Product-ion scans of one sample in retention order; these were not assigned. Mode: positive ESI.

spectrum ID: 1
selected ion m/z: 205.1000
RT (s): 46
Product m/z,norm. int.
91.0555,4
115.0549,11
117.0581,7
118.0640,7
132.0816,4
142.0634,6
143.0715,8
144.0815,7
145.9284,4
146.0598,37
147.0636,5
159.0887,7
170.0607,9
170.1149,3
181.9511,3
188.0706,100
189.0730,15
//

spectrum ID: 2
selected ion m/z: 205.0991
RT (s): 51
Product m/z,norm. int.
91.0572,5
100.9318,3
115.0537,10
117.0573,13
118.0650,6
130.0643,5
132.0822,5
133.0837,4
142.0653,9
143.0734,7
144.0791,7
146.0593,36
147.0647,4
159.0926,3
163.9412,7
170.0587,4
170.0980,3
170.1147,4
188.0711,100
188.1282,7
189.0741,25
190.0793,5
//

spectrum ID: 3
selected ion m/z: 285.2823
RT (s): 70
Product m/z,norm. int.
97.1039,9
103.0790,6
107.0889,6
109.0337,6
109.1064,11
115.0744,7
117.0909,7
122.1067,7
125.0992,6
131.1025,8
136.1167,6
137.0950,7
140.1167,8
143.1058,7
145.1191,12
149.1367,16
150.1296,6
159.0742,7
163.1471,11
167.1415,6
171.1091,7
184.1246,6
187.1775,7
195.1736,10
201.0782,7
217.0614,7
226.9609,7
229.1135,7
229.2146,7
233.2081,7
234.2153,7
265.2502,11
271.2391,6
283.1558,7
283.2618,7
285.2789,100
//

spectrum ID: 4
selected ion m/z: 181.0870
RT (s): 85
Product m/z,norm. int.
97.9677,85
100.0250,49
107.0910,40
112.0878,53
113.9622,28
121.0676,45
123.0807,30
124.0477,49
129.9850,49
137.0950,53
138.9519,45
139.0527,49
141.0573,43
141.9576,100
149.9877,51
155.0703,40
157.9979,40
159.0642,51
159.9695,72
161.0563,43
165.0909,96
170.0756,51
179.1091,57
//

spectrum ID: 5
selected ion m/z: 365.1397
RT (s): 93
Product m/z,norm. int.
134.0901,6
181.0887,15
183.1062,6
189.9704,6
205.0814,9
246.0697,6
299.1895,7
305.0087,6
314.6812,6
337.0039,6
341.1591,6
341.1848,6
343.1928,6
363.2348,4
365.1359,100
//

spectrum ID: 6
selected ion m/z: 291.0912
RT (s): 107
Product m/z,norm. int.
111.0442,7
111.8922,6
115.0540,9
119.0470,6
123.0435,39
125.0616,6
125.0994,7
139.0397,100
140.0449,7
141.0644,7
147.0433,10
149.0590,6
153.0516,7
161.0639,6
163.0456,6
164.0473,7
165.0548,9
166.0575,6
205.0977,11
207.0629,7
208.0647,9
213.0526,6
214.9139,7
229.2099,6
232.9331,6
233.0576,6
249.0776,5
250.0874,6
250.8583,7
257.0235,6
261.0810,6
266.0126,6
272.9347,6
289.1419,7
289.2290,6
//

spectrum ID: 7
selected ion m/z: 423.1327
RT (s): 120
Product m/z,norm. int.
99.0828,7
104.1021,8
119.0482,20
123.0451,14
136.0796,8
139.0399,21
147.0432,10
153.0639,7
165.0535,8
171.1143,7
175.1217,6
189.0481,7
203.0990,6
205.0672,7
223.0957,35
224.0992,5
225.1094,13
237.1087,7
246.9902,6
247.1250,6
249.0791,6
255.1178,6
260.0828,6
265.0083,6
274.0821,7
291.0853,100
292.0896,18
344.0045,5
345.2327,7
//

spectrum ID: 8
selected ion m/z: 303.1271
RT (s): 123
Product m/z,norm. int.
94.0446,6
122.0380,19
123.0421,10
124.9860,7
133.0652,8
137.0596,100
138.0627,13
139.0316,8
145.0233,7
149.0590,12
152.0595,6
153.0715,7
165.0495,6
166.0702,7
167.0612,6
171.0936,5
179.0691,6
181.0634,17
195.1014,7
196.0885,8
197.0599,5
199.0731,6
213.0990,7
214.0578,6
214.0956,6
219.1578,7
223.1046,8
225.0808,6
229.1105,7
229.9719,6
253.0771,6
255.0986,7
264.0737,7
273.1132,11
278.1521,6
285.2831,9
//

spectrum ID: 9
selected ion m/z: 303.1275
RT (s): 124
Product m/z,norm. int.
94.0424,11
95.0615,6
107.0478,9
113.0560,6
122.0373,17
123.0420,5
124.0476,6
130.0756,6
137.0604,100
138.0625,16
141.0691,5
146.0547,5
152.0621,10
161.0638,6
165.0495,5
168.0695,5
174.0735,6
181.0486,6
190.0635,6
194.0919,6
195.0847,5
198.0617,6
201.1599,5
205.0900,6
207.1050,7
211.0664,7
215.2083,6
217.0643,6
229.0533,6
231.1100,6
243.1004,9
253.0230,5
255.0637,6
270.1694,6
274.1210,5
285.0782,5
//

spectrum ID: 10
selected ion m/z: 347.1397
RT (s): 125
Product m/z,norm. int.
97.0294,4
105.0339,4
110.0345,16
111.0423,4
119.0503,4
123.0443,4
125.0606,7
127.0369,13
139.0400,9
147.0486,4
148.0484,4
153.0524,10
154.0609,7
155.0716,5
163.0389,6
163.9708,4
165.0556,7
170.0580,7
181.0806,4
185.0815,100
186.0851,10
193.0491,10
214.0693,4
221.0430,6
227.1735,4
249.0759,4
252.0845,7
268.0722,4
270.1857,4
275.1659,4
309.0251,5
312.0802,4
313.0926,4
327.0926,8
345.0884,5
347.1373,7
//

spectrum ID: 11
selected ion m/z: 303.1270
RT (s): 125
Product m/z,norm. int.
94.0406,5
107.0498,6
122.0353,32
129.0707,6
135.0411,7
137.0602,100
138.0636,26
139.0717,7
151.0404,11
152.0621,14
153.0719,5
163.0734,6
169.0570,7
170.0631,6
181.0627,10
198.0616,6
213.0893,10
224.0677,6
226.0571,7
239.0534,6
241.0889,12
253.0798,8
263.0021,6
265.1150,6
273.1143,21
285.2762,6
286.2845,6
303.1295,6
//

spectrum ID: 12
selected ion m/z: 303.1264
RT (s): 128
Product m/z,norm. int.
94.0430,7
110.9750,6
111.0861,7
122.0353,31
137.0600,100
138.0633,21
139.0657,12
143.1143,7
147.9639,6
151.0438,6
152.0571,6
154.0716,6
155.0528,6
161.0285,8
161.0740,6
168.0927,6
170.0721,6
171.1178,7
175.1060,6
179.0691,6
180.0602,6
185.0808,7
209.0581,6
213.0921,6
221.0811,6
222.0672,6
239.0843,9
240.1522,6
254.0931,6
267.0610,7
273.0628,6
273.1119,12
274.1187,6
285.2751,6
286.2814,6
301.1254,6
//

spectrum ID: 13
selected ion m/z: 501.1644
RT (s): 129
Product m/z,norm. int.
110.0700,9
122.0387,9
137.0571,25
138.0651,7
141.0573,7
158.9940,6
185.0889,6
191.0241,7
202.9658,7
205.1213,6
241.0742,6
260.1084,7
281.1510,6
283.1510,6
286.1669,7
286.8938,8
303.1331,11
334.1486,7
344.0405,8
369.1242,5
400.2252,8
461.3130,6
499.2131,9
501.1590,100
//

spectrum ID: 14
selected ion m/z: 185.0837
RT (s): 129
Product m/z,norm. int.
95.0131,9
97.9700,7
101.0237,5
105.0312,5
109.0295,5
110.0378,5
111.0429,10
113.9635,9
116.9748,6
117.9833,6
119.0872,6
123.0474,5
123.0787,15
125.0603,31
125.9882,6
127.0953,6
128.9556,5
131.9690,5
133.0515,8
137.0973,5
138.0347,5
142.0626,6
142.9550,5
149.0970,9
151.0721,16
153.0550,100
154.0617,35
155.0681,10
155.1098,7
160.0612,7
167.0735,6
170.0596,15
181.9486,7
183.1010,9
183.1424,5
185.0810,66
//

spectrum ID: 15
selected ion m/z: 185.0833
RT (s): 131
Product m/z,norm. int.
95.0806,5
96.0176,5
97.9708,5
107.0498,5
110.0383,10
111.0420,5
111.1196,6
114.9687,5
118.9441,5
121.0260,5
123.0805,20
123.1193,5
125.0586,24
126.0619,5
127.0389,4
141.9560,6
141.9797,5
143.0548,4
143.1024,5
145.9309,5
146.9716,6
150.1045,5
151.0761,6
152.0423,5
153.0545,100
153.0909,5
154.0623,26
156.1365,5
160.0536,5
164.0931,5
165.0368,4
167.0729,5
169.0894,11
170.0574,8
171.0546,5
185.0800,45
//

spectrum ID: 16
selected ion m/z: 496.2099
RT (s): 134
Product m/z,norm. int.
110.0353,6
110.9750,6
123.0443,7
125.0616,8
133.0493,17
139.0407,7
153.0565,24
154.0611,21
161.0209,7
166.0561,6
169.0633,6
172.0518,6
178.0630,10
179.0238,6
181.0940,7
185.0805,100
186.0853,30
194.0643,12
195.0708,7
196.0690,7
196.9915,6
203.0394,6
209.0803,54
211.0809,6
215.0683,6
227.0915,34
238.1169,7
239.0381,7
281.1031,30
282.1083,8
283.1197,8
299.1102,11
312.1190,6
317.1247,21
347.1366,18
371.1345,6
//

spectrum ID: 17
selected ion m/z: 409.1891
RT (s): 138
Product m/z,norm. int.
151.0267,56
157.1318,56
176.1440,62
204.0521,65
239.0861,100
241.1327,44
254.1469,74
296.0957,59
327.9989,71
368.0691,62
//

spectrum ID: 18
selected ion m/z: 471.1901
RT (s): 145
Product m/z,norm. int.
172.1143,39
180.1107,39
181.0405,44
186.0421,42
191.0680,37
209.0876,40
211.0894,63
215.1499,49
219.0678,42
234.0820,32
242.1155,39
243.0825,100
265.1052,44
283.1491,35
342.1806,33
347.1820,51
409.2724,35
444.0233,42
448.1762,33
451.1020,40
452.2006,39
456.2726,35
469.1595,32
//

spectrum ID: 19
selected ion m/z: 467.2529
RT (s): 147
Product m/z,norm. int.
135.0286,71
169.0502,59
181.0431,68
207.0648,68
218.1258,56
219.0105,56
223.0971,50
267.1615,100
314.9774,56
358.0945,65
373.0940,59
388.1898,71
433.1191,56
449.1953,62
459.1308,76
//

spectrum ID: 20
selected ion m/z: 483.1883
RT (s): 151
Product m/z,norm. int.
107.0498,5
142.0934,4
167.0272,5
191.0763,4
191.1065,5
224.1303,4
234.1139,3
239.1288,3
243.0628,3
250.0825,10
254.1348,5
255.1272,8
256.0744,5
259.0961,4
267.1549,7
277.0589,5
281.1411,3
283.1502,7
295.1420,4
299.1379,5
321.1185,5
347.2080,4
352.1414,4
390.1549,4
445.1721,4
480.2448,3
480.7305,4
481.1761,4
483.1825,100
//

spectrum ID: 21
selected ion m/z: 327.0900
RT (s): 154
Product m/z,norm. int.
123.0427,7
125.0549,5
131.1048,6
137.1333,6
139.1089,5
147.0463,11
155.0726,7
163.0363,5
175.0386,43
176.0455,6
177.0566,12
181.0882,5
181.1588,5
187.0632,7
187.1693,9
189.0098,6
193.1541,5
195.1292,6
196.1692,5
199.0619,6
202.0520,6
205.0482,12
206.1448,5
211.0838,7
217.0510,15
221.1165,5
223.1314,5
229.1646,7
251.1208,9
285.2787,45
286.2867,13
291.1560,5
303.2953,11
309.0742,8
325.1609,31
327.0875,100
//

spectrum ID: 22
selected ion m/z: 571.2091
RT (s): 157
Product m/z,norm. int.
95.0480,7
110.0329,12
155.0702,7
156.0546,7
167.0710,12
171.0519,7
181.0502,100
182.0504,20
199.0623,14
212.0353,8
212.0990,6
219.1049,9
221.1166,6
223.1077,9
228.0690,6
241.0745,11
241.1454,7
253.1029,8
257.0522,8
257.0790,7
283.1499,8
284.0857,8
295.1164,19
301.1060,7
309.1349,9
310.1833,7
319.1167,12
320.1148,9
329.1667,7
337.1317,20
343.1002,26
344.1031,9
346.1570,7
355.1316,9
384.1466,7
569.1958,10
//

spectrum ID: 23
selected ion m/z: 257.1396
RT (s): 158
Product m/z,norm. int.
117.0889,9
123.1137,9
133.0309,11
143.1049,9
144.9827,9
153.0541,8
181.1193,5
188.0462,9
199.0969,22
211.0492,9
215.1063,9
219.2139,9
221.0486,9
221.0959,10
221.1550,9
221.2171,8
223.0960,8
235.0895,11
255.1158,9
257.1372,100
//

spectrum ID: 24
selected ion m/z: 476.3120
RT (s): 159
Product m/z,norm. int.
97.9698,9
117.0695,8
118.0849,7
131.9965,7
133.0865,20
139.0410,9
167.0659,7
167.1070,7
174.0815,8
175.0970,9
176.0940,7
177.1125,22
179.0692,7
189.0919,7
221.1378,20
248.0762,8
260.0252,8
265.1671,17
267.1570,19
276.1301,7
279.1413,11
283.1806,14
309.1862,8
318.1012,7
334.8361,8
340.1099,8
354.2228,7
372.2271,11
391.1259,8
392.1095,8
397.2480,7
450.2500,7
459.2800,100
460.2823,22
461.2990,11
476.3064,40
//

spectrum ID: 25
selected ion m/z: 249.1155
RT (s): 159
Product m/z,norm. int.
91.0553,4
115.0562,11
116.0585,10
117.0706,6
128.0649,8
129.0714,7
131.0491,6
133.0634,6
139.0550,3
140.0579,3
141.0710,4
142.0780,3
144.0577,10
145.0654,4
159.0466,3
159.0803,12
169.0814,3
170.0755,3
172.0413,3
172.0883,3
174.0689,3
175.0401,6
175.0749,7
187.0778,14
189.0919,7
194.1999,4
201.0922,5
204.0757,7
205.0857,4
216.0791,4
217.0803,5
219.1006,6
221.1161,10
231.1023,10
234.0865,4
249.1123,100
//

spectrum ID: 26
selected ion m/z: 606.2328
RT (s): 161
Product m/z,norm. int.
166.0292,20
219.0547,24
236.0474,20
238.0186,21
251.1195,36
268.1796,23
274.0721,21
279.0945,24
299.0450,21
313.9550,20
323.1094,21
323.1345,21
375.1553,27
417.6689,20
427.6953,22
438.1235,22
480.1116,26
508.1501,24
549.7704,24
563.1409,22
577.2834,23
582.0654,25
583.8751,20
586.2988,22
604.1489,14
604.2117,21
606.2272,100
//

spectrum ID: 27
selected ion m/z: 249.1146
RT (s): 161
Product m/z,norm. int.
103.0540,5
115.0539,5
116.0640,4
118.0740,4
127.0536,5
128.0603,9
129.0679,9
130.0393,4
131.0866,5
141.0698,8
143.0429,4
147.0800,4
149.0905,8
157.0641,5
159.0776,9
161.0638,5
165.0878,4
167.1058,5
176.1202,5
186.0937,6
187.0725,16
189.0562,8
189.0883,9
203.0592,5
205.0899,5
207.0764,6
207.1021,5
211.0318,8
212.0872,5
213.1134,4
217.0818,5
221.1190,5
232.0811,5
233.1121,5
245.1070,5
249.1121,100
//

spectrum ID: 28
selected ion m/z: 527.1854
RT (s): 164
Product m/z,norm. int.
115.0710,6
139.1207,7
181.0472,14
182.0639,6
189.0863,8
199.0562,6
207.9814,7
212.0525,6
213.1019,6
217.0877,6
259.1025,8
263.1279,6
267.1614,6
267.2689,6
281.1345,19
282.1486,6
283.1500,8
284.1266,4
308.1660,6
310.1656,6
327.0994,8
337.1088,7
343.0855,6
361.0881,6
364.1471,6
417.1584,4
464.7672,6
481.1230,6
511.1722,6
524.1979,4
525.2885,100
//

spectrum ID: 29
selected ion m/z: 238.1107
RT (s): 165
Product m/z,norm. int.
103.0548,53
109.1022,14
120.0811,100
121.0854,20
131.0494,15
137.0484,15
137.9670,14
149.0978,17
149.1269,14
163.0734,25
166.0804,19
167.0917,17
175.0691,18
181.0807,14
186.0666,15
186.9273,14
189.0955,22
192.1014,60
193.1004,11
197.1171,17
205.1241,16
219.0976,19
221.1371,16
238.1138,23
//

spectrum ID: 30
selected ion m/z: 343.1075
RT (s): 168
Product m/z,norm. int.
97.0281,3
110.0377,3
125.0232,4
140.0449,6
153.0560,3
155.0700,4
163.0749,7
181.0498,100
182.0533,10
199.0605,11
297.1924,3
325.0910,18
343.1042,4
//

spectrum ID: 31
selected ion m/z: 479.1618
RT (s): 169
Product m/z,norm. int.
97.0646,11
120.0815,5
123.0089,6
138.0293,8
140.0459,5
149.0612,6
151.0386,10
153.0567,9
157.0893,6
171.0439,5
181.0494,100
182.0574,10
187.0060,5
199.0589,7
211.0749,5
217.0787,9
231.0683,11
231.1007,6
235.0282,5
266.0901,5
277.0809,5
279.1364,8
281.1241,5
285.0545,6
301.0905,7
301.1526,5
325.0947,12
329.1915,5
343.1030,17
358.0981,5
394.7312,5
443.1563,5
462.2457,5
471.1232,5
471.9953,5
477.1172,8
//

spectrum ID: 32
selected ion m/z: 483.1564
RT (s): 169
Product m/z,norm. int.
97.0705,7
115.0537,5
116.0776,6
123.0090,5
125.0615,6
129.0549,5
131.0455,5
137.0593,6
138.0276,5
139.0362,5
139.9896,6
142.0033,6
147.0341,5
151.0383,22
153.0557,9
155.0701,5
171.0670,5
180.0654,5
181.0485,100
182.0546,13
191.0844,5
199.0588,12
207.0688,15
223.0629,6
231.0646,11
233.0725,5
239.0810,7
249.0789,7
249.1134,6
265.1464,9
283.1501,7
313.0916,7
325.0880,18
343.0992,11
350.2151,5
466.2383,6
//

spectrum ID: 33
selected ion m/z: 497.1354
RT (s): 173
Product m/z,norm. int.
108.0230,5
112.0163,6
137.0345,6
138.0284,12
140.0502,5
148.0461,6
151.0374,5
153.0572,6
154.0641,5
167.0658,7
180.0868,5
181.0493,100
182.0565,8
185.0781,5
187.1095,5
199.0589,12
200.0561,6
203.0650,5
226.9818,6
245.1070,6
266.0677,6
267.1574,9
268.1700,5
272.1010,5
297.0818,5
297.1436,9
299.0521,5
315.1505,6
325.0934,16
330.0979,6
335.1164,5
337.1017,8
343.0995,43
344.1055,7
414.7570,6
495.1798,12
//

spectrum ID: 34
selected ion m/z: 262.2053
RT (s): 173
Product m/z,norm. int.
113.0264,9
114.0348,5
115.0561,5
125.0972,7
127.1120,13
129.0201,5
131.0367,6
133.1078,7
147.0235,6
151.1140,6
154.0749,15
155.1073,5
161.0310,5
169.1236,6
170.0211,5
172.0231,5
175.0638,5
177.1084,5
179.1064,5
182.1069,100
183.1106,8
189.0219,5
191.1416,9
192.0449,5
193.0740,9
200.1039,5
201.0792,8
209.1545,19
216.0462,5
219.0313,5
220.0859,5
227.1631,24
228.1677,7
235.0624,11
247.0969,7
255.1463,6
//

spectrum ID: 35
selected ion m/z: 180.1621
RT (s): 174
Product m/z,norm. int.
94.0678,3
98.9739,3
101.0436,8
101.0960,17
107.0706,72
108.9984,3
110.0501,4
111.0148,4
119.0559,9
126.0432,12
128.0473,4
128.0609,7
129.0572,4
131.0400,6
141.0665,6
145.0192,6
145.1207,5
146.1280,3
147.0329,10
150.0154,3
150.9680,3
153.0650,5
154.0746,46
160.0737,4
163.0256,22
163.1334,100
164.1356,8
165.1378,4
166.1420,3
175.0621,10
//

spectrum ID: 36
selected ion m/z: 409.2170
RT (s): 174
Product m/z,norm. int.
107.0868,6
111.0117,10
113.0274,45
120.0786,7
121.0981,6
124.9949,6
125.0193,9
129.0220,12
131.0376,24
132.0443,7
147.0303,7
148.0485,6
149.0511,24
167.0648,11
169.1227,8
176.0648,12
185.1162,6
191.0625,6
193.0802,9
202.1056,6
219.1018,10
235.0649,11
246.0697,7
247.0847,100
248.0883,8
249.0961,7
265.0964,42
266.0955,8
276.1298,7
293.0588,6
307.0920,7
329.6645,8
363.2021,9
375.2307,7
407.1497,7
409.2154,10
//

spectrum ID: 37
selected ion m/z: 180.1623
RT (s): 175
Product m/z,norm. int.
101.0967,9
102.0981,5
107.0701,50
108.0768,4
119.0553,7
126.0432,8
128.0583,4
131.0444,3
154.0749,21
157.0514,4
163.0297,5
163.1329,100
164.1348,15
175.0619,3
//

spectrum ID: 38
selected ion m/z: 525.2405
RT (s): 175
Product m/z,norm. int.
118.0697,11
121.0325,9
122.0364,15
131.0532,9
135.0844,12
137.0613,55
147.0824,8
151.0742,13
163.0747,36
179.0851,8
181.0501,48
181.1663,8
187.0803,9
189.1007,8
199.0685,8
203.1102,21
207.1050,8
221.0544,8
245.0821,9
246.1072,9
267.1593,22
283.1174,16
295.1339,25
296.1357,13
315.0693,9
327.1588,100
328.1626,17
344.1106,8
345.1664,19
362.1770,10
365.1316,27
369.1842,10
370.1814,9
411.1829,13
470.8993,8
522.2545,9
//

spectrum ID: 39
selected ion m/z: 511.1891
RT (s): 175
Product m/z,norm. int.
91.0553,4
110.0387,6
137.0275,4
153.0533,7
163.0760,3
171.0700,3
178.1232,3
181.0490,35
182.0538,6
199.0595,4
229.0773,4
231.1190,3
235.0985,3
237.0841,3
241.0650,3
259.0984,6
263.0699,4
266.1355,4
267.1580,100
268.1596,11
269.1932,3
283.0895,3
298.0490,3
299.0786,3
325.0875,3
343.0984,8
345.1154,3
347.0932,4
349.2226,3
373.2364,4
384.1464,3
404.1725,4
477.6537,3
493.1637,3
//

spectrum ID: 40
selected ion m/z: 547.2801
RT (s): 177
Product m/z,norm. int.
123.0774,5
136.0773,5
147.1211,7
149.0808,5
193.1044,5
195.1014,5
201.1236,5
207.0107,6
210.0596,5
211.0788,5
213.0730,5
213.1600,5
218.0614,5
226.0632,5
227.0621,9
229.0894,7
243.0818,5
245.0625,6
246.0731,5
246.9969,5
249.1011,5
257.1255,5
263.0829,5
267.1571,20
285.1310,100
286.1338,10
287.1333,8
288.1210,6
293.1542,5
328.1502,5
367.1201,5
418.6531,5
471.4907,7
533.9941,6
545.1097,5
545.2543,10
//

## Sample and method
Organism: Homo sapiens
Acquired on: maXis
Study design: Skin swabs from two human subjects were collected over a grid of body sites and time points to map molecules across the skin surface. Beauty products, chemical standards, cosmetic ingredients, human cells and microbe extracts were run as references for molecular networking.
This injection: material: skin swab
Project: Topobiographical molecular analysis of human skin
